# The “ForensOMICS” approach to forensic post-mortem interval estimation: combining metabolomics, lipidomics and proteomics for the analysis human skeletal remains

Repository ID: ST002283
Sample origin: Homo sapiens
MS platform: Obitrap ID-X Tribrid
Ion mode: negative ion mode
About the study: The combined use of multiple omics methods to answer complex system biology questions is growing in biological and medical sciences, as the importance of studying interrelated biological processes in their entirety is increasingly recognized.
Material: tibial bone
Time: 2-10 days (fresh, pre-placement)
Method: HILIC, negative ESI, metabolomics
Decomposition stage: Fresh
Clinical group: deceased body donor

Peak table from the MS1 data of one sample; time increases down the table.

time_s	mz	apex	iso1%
428	884.644	1.3e5	72
428	901.637	1.2e5	58
428	882.630	1.2e5	-
428	775.532	1.1e5	-
428	452.921	1.0e5	-
428	440.887	9.2e4	-
428	582.878	6.8e4	-
428	616.505	6.5e4	-
428	1026.740	6.2e4	-
428	1029.729	6.2e4	86
428	942.709	5.7e4	-
428	377.300	5.4e4	-
428	736.547	4.6e4	-
428	877.591	4.5e4	-
428	645.485	4.4e4	-
428	984.682	4.4e4	-
428	1151.905	4.3e4	-
429	938.693	2.3e5	73
429	1006.720	2.0e5	-
429	952.670	1.6e5	-
429	951.663	1.3e5	-
429	626.534	1.1e5	45
429	955.606	9.0e4	66
429	754.550	8.2e4	-
429	1017.577	5.7e4	-
429	445.219	5.5e4	-
430	973.695	2.3e5	63
430	395.264	1.7e5	-
430	993.703	1.4e5	76
430	384.933	1.0e5	-
430	968.690	9.9e4	-
430	617.508	8.2e4	-
430	681.505	7.9e4	61
430	1004.700	7.9e4	-
430	545.313	7.7e4	-
430	875.659	7.3e4	63
430	1017.723	7.3e4	-
430	878.594	6.7e4	-
430	531.348	6.4e4	-
430	456.250	5.9e4	-
430	477.268	5.2e4	-
430	559.306	4.9e4	-
430	762.562	4.8e4	-
430	814.559	4.3e4	-
430	508.348	2.2e5	-
430	871.662	1.2e5	55
430	600.518	1.0e5	-
430	417.285	9.6e4	-
430	892.656	9.0e4	-
430	1002.730	8.1e4	-
430	590.490	6.5e4	-
430	561.302	6.2e4	-
430	813.581	5.6e4	-
430	576.861	5.5e4	-
430	908.646	5.5e4	-
430	650.866	5.3e4	-
430	672.503	5.1e4	-
430	424.909	4.6e4	-
430	404.290	4.4e4	-
431	801.547	1.1e5	66
431	786.562	1.1e5	35
431	520.908	5.9e4	-
431	886.612	5.1e4	-
432	569.334	1.6e5	-
432	838.595	9.7e4	-
432	508.874	6.4e4	-
432	586.325	4.3e4	-
433	913.635	1.5e5	65
433	667.513	1.3e5	-
433	766.587	8.4e4	-
433	816.573	7.9e4	-
433	854.590	6.9e4	-
433	650.367	5.7e4	61
433	781.572	5.0e4	-
433	981.621	4.2e4	73
433	779.564	1.6e5	-
433	767.565	1.6e5	56
433	920.688	1.6e5	-
433	748.526	9.2e4	47
433	926.681	6.7e4	-
433	579.508	6.4e4	-
433	907.644	5.0e4	-
433	751.571	4.3e4	-
434	894.671	1.6e5	-
434	857.647	6.6e4	64
434	950.737	5.2e4	-
434	857.533	4.3e4	-
434	463.326	4.9e4	-
434	730.328	4.2e4	-
435	781.616	2.1e5	44
435	789.585	1.8e5	40
435	607.504	1.0e5	45
435	753.585	6.2e4	47
435	649.371	5.6e4	-
435	767.528	5.6e4	41
435	494.359	1.6e5	-
435	636.479	1.3e5	45
435	772.374	7.7e4	65
435	862.607	6.8e4	77
435	560.347	6.3e4	-
435	781.545	5.9e4	54
435	684.547	5.8e4	-
435	466.301	5.4e4	-
436	761.516	1.1e5	-
437	671.500	4.8e4	-
438	777.586	2.5e5	47
438	683.543	1.5e5	-
438	712.480	1.2e5	60
438	666.490	1.0e5	38
438	637.514	6.3e4	-
438	615.493	2.1e5	42
438	445.258	1.2e5	-
438	875.618	1.0e5	60
438	552.497	9.2e4	31
439	809.610	1.6e5	62
439	741.549	8.9e4	57
439	831.584	4.6e4	-
439	973.688	4.4e4	-
440	951.701	2.0e5	-
440	788.578	1.7e5	-
440	1023.767	9.1e4	-
440	483.326	7.7e4	-
440	787.531	6.3e4	-
440	904.693	5.2e4	-
440	784.558	4.6e4	-
440	835.624	2.4e5	-
440	803.601	2.1e5	41
440	891.652	1.5e5	-
440	901.636	7.7e4	63
440	890.639	7.3e4	-
440	519.389	7.0e4	-
440	439.282	6.6e4	-
440	644.379	6.5e4	-
440	942.711	6.3e4	-
440	888.663	5.9e4	-
440	839.620	5.7e4	59
440	697.408	5.6e4	-
441	482.331	6.4e4	-
442	934.647	1.2e5	-
442	814.594	8.1e4	38
442	1008.779	4.5e4	-
442	605.524	4.4e4	-
442	777.547	1.6e5	-
442	563.429	1.5e5	46
442	594.508	1.0e5	48
442	720.408	4.5e4	59
443	789.546	2.3e5	44
443	982.518	1.0e5	54
443	698.511	1.0e5	52
443	836.515	7.8e4	41
443	955.606	6.8e4	-
443	1044.489	6.7e4	59
443	811.624	5.5e4	-
443	904.502	5.4e4	-
443	857.536	5.4e4	-
443	845.533	5.2e4	-
443	1050.505	5.2e4	-
443	839.518	4.5e4	-
443	949.589	4.3e4	-
444	768.529	1.9e5	49
444	830.522	7.9e4	43
444	535.384	4.3e4	-
444	908.514	2.1e5	43
444	976.501	1.0e5	44
444	925.677	8.5e4	-
444	755.529	8.0e4	58
444	1007.775	7.3e4	-
445	809.575	1.9e5	49
445	559.344	1.7e5	-
445	530.368	1.4e5	-
445	941.708	9.0e4	-
445	1024.770	7.3e4	-
445	918.670	7.0e4	-
445	914.680	5.9e4	-
445	661.399	4.2e4	-
445	688.390	1.5e5	-
445	913.634	1.5e5	63
445	915.649	9.0e4	-
445	883.549	5.2e4	-
445	743.522	4.3e4	-
446	837.642	1.2e5	56
446	818.620	6.4e4	-
446	776.533	6.1e4	-
446	1041.525	4.3e4	-
447	715.569	2.1e5	42
447	815.562	2.0e5	50
447	917.667	1.1e5	-
447	827.559	8.9e4	-
447	833.552	8.2e4	49
447	792.584	5.1e4	-
447	800.610	4.3e4	-
447	911.568	2.6e5	51
447	905.551	2.2e5	50
447	973.538	1.0e5	60
447	821.565	7.7e4	53
447	860.665	6.2e4	-
447	939.535	4.6e4	-
447	811.060	4.2e4	-
448	794.544	2.2e5	53
448	765.568	2.2e5	44
